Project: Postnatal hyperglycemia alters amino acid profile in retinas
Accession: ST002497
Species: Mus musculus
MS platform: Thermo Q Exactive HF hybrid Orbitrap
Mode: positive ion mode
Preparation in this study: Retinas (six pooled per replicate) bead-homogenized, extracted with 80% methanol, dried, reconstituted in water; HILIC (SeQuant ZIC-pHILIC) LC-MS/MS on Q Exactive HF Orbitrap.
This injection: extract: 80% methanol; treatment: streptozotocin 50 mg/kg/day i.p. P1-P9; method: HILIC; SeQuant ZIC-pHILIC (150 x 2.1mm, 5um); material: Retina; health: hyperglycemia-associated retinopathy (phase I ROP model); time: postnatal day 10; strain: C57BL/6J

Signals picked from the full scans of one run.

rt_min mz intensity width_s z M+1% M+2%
17.02 194.044 3.5e5 13 1 7 -
17.02 258.060 2.8e5 14 1 11 -
17.02 286.055 2.6e5 13 1 12 -
17.02 212.055 2.1e5 14 1 9 -
17.02 239.139 1.3e5 601 - - -
17.02 84.045 9.0e4 19 - - -
17.02 189.207 8.3e4 16 - - -
17.02 103.087 7.0e4 26 - - -
17.02 190.157 4.9e4 18 - - -
17.02 212.151 4.6e4 23 - - -
17.02 643.146 4.4e4 13 - - -
17.04 421.181 2.0e5 15 1 21 -
17.04 425.140 2.0e5 14 - - -
17.04 338.341 1.2e5 408 1 27 -
17.04 401.050 8.1e4 19 - - -
17.04 194.084 7.7e4 32 - - -
17.04 148.060 6.0e4 26 - - -
17.04 688.113 5.1e4 18 - - -
17.04 191.164 4.3e4 26 - - -
17.06 161.128 2.4e5 25 - - -
17.06 492.182 1.0e5 14 1 26 -
17.06 189.205 6.9e4 19 - - -
17.06 681.103 5.4e4 14 1 34 -
17.06 385.716 3.7e4 21 2 50 -
17.08 144.102 4.5e4 25 - - -
17.10 555.146 1.8e5 21 1 18 -
17.10 257.152 8.4e4 26 - - -
17.10 709.092 4.1e4 19 - - -
17.10 423.032 3.8e4 26 - - -
17.12 366.040 4.4e5 26 1 12 -
17.12 464.007 4.0e4 30 - - -
17.14 243.157 2.8e5 22 2 25 -
17.14 388.022 1.3e5 15 - - -
17.19 101.116 1.9e5 40 - - -
17.19 215.016 1.1e5 45 - - -
17.19 83.086 7.0e4 40 - - -
17.19 410.004 4.2e4 12 - - -
17.30 183.974 3.7e4 104 - - -
17.33 142.948 3.2e5 107 - - -
17.33 152.092 5.3e4 100 - - -
